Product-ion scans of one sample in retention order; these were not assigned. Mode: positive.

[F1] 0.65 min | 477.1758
M/Z:
146.0126 218.0704 236.0802 242.0979 258.0649 276.0754 277.0762 294.0868 459.1687 477.1778
abundance:
59 115 97 80 235 999 141 306 119 380

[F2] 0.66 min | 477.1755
M/Z:
164.0223 200.0605 218.0727 258.0664 276.0749 277.0779 294.0827 295.0898 459.1678 477.1722
abundance:
73 74 99 190 999 103 361 78 117 343

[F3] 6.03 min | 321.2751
M/Z:
127.0750 139.0707 209.1501 210.1511 321.2748
abundance:
53 48 999 100 113

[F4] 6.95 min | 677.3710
M/Z:
184.0753 515.3231 577.5157 677.3701
abundance:
42 80 54 999

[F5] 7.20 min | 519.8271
M/Z:
86.0971 104.1067 124.9991 184.0730 185.0759 258.1120 339.2893 504.3427
abundance:
22 224 57 999 33 35 44 46

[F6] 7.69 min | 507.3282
M/Z:
507.3276
abundance:
999

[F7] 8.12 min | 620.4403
M/Z:
331.9558 393.9690 415.9698 455.9887 475.9957 477.9863 540.0034 541.0072 558.0163 620.4399
abundance:
130 149 160 173 206 374 999 148 347 945

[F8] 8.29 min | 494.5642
M/Z:
242.2810 251.0486 307.1095 363.1726 364.1759 419.2365 441.2142 494.5657
abundance:
36 90 160 241 107 57 79 999

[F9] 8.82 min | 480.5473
M/Z:
184.0700 480.5484
abundance:
54 999

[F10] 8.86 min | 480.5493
M/Z:
184.0749 350.3856 480.5486
abundance:
59 46 999

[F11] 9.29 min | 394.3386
M/Z:
86.0970 124.9993 184.0729 185.0765 236.2339 264.2669 265.2672
abundance:
61 119 999 53 114 642 67

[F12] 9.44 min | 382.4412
M/Z:
184.0726 186.2220 264.2703 382.4415
abundance:
131 51 73 999

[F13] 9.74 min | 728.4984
M/Z:
184.0716 339.2957 361.2769 505.3390 552.5067 553.5052 605.5493 606.5517 728.4984
abundance:
211 51 46 62 72 57 96 78 999

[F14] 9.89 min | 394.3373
M/Z:
124.9993 184.0734 185.0709 236.2384 250.2501 264.2677 265.2695
abundance:
110 999 42 155 98 416 121

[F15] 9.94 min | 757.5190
M/Z:
125.0005 184.0730 185.0757 757.5141
abundance:
11 999 38 117

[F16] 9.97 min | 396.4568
M/Z:
124.9987 184.0741 185.0762 236.2390 237.2412 264.2690 265.2751 396.4575
abundance:
116 734 103 232 70 421 114 999

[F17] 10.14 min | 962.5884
M/Z:
313.2742 314.2773 659.3599 660.3613 705.3458 706.3541 799.5339 962.5875
abundance:
31 17 89 31 25 11 13 999

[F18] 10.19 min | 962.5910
M/Z:
184.0710 659.3586 660.3613 705.3619 706.3373 791.6379 793.5049 799.5349 850.5363 962.5876
abundance:
64 97 18 25 18 18 21 27 21 999

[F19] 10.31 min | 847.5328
M/Z:
184.0730 543.2958 544.2891 545.3062 546.3047 659.5989 660.5977 661.6044 667.4670 847.5308
abundance:
250 74 35 87 54 176 148 43 36 999

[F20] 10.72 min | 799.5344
M/Z:
184.0723 195.0032 313.2721 314.2685 497.3062 498.3094 543.2968 544.2932 797.5256 799.5328
abundance:
153 105 25 15 109 23 85 21 28 999

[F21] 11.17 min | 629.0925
M/Z:
380.2461 389.2487 438.2857 447.2914 505.3418 621.4182 629.0912
abundance:
40 90 40 125 45 65 999

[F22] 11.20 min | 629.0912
M/Z:
389.2456 409.2654 621.4125 629.0923
abundance:
58 42 47 999

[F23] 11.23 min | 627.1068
M/Z:
563.3685 624.0316 625.3962
abundance:
477 999 343

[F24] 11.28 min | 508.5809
M/Z:
506.5700 508.5828
abundance:
37 999

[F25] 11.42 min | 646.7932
M/Z:
264.2679 265.2660 282.2760 380.2462 409.2689 438.7861 525.3504 622.4186
abundance:
726 447 523 470 999 552 476 552

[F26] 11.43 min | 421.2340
M/Z:
200.2002 228.2334 256.2610 298.3138 421.2303
abundance:
999 187 385 169 252

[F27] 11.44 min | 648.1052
M/Z:
264.2686 282.2820 409.2676 409.7671 438.2889 447.2786 467.3067 563.3760 621.4136 648.1055
abundance:
74 51 39 45 43 32 78 30 32 999

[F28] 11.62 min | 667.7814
M/Z:
298.2757 423.7672 583.3847 667.7895
abundance:
102 89 93 999

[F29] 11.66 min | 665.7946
M/Z:
136.0605 438.2873 447.2921 467.3032 475.2849 563.3714 621.4089 652.1073 663.4661
abundance:
674 716 999 966 641 724 691 974 841

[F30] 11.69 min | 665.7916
M/Z:
117.0915 380.2445 389.2630 409.2640 438.2894 438.7836 447.2942 475.2831 525.3461 621.4205
abundance:
683 999 646 586 579 623 706 826 736 639

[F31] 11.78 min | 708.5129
M/Z:
439.2028 495.2648 496.2686 551.3271 552.3322 607.3920 608.3954 609.3945 663.4521 664.4564
abundance:
101 559 229 940 327 839 533 92 999 450

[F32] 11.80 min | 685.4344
M/Z:
609.3958 685.4344
abundance:
6 999

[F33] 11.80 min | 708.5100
M/Z:
439.2026 495.2645 496.2688 551.3278 552.3314 607.3897 608.3926 663.4526 664.4553 665.4588
abundance:
108 663 199 870 355 999 450 964 459 104

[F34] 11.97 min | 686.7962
M/Z:
438.2935 447.2991 496.3333 525.8538 591.3692 621.4243 671.1130 679.4503 684.4408 686.8007
abundance:
64 56 52 46 41 44 55 46 42 999

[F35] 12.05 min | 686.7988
M/Z:
389.2496 438.2828 496.3401 563.3779 679.4521 683.4368 684.4464 686.8002
abundance:
44 52 61 44 46 45 52 999

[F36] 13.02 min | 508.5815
M/Z:
506.5666 508.5817
abundance:
73 999

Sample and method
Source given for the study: food metagenome
Mass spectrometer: maXis
Study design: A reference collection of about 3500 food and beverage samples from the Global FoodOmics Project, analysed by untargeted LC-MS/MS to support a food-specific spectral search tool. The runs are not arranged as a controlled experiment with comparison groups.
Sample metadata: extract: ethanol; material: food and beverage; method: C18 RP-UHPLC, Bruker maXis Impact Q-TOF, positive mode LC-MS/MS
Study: Global Foodomics dataset 3500
MassIVE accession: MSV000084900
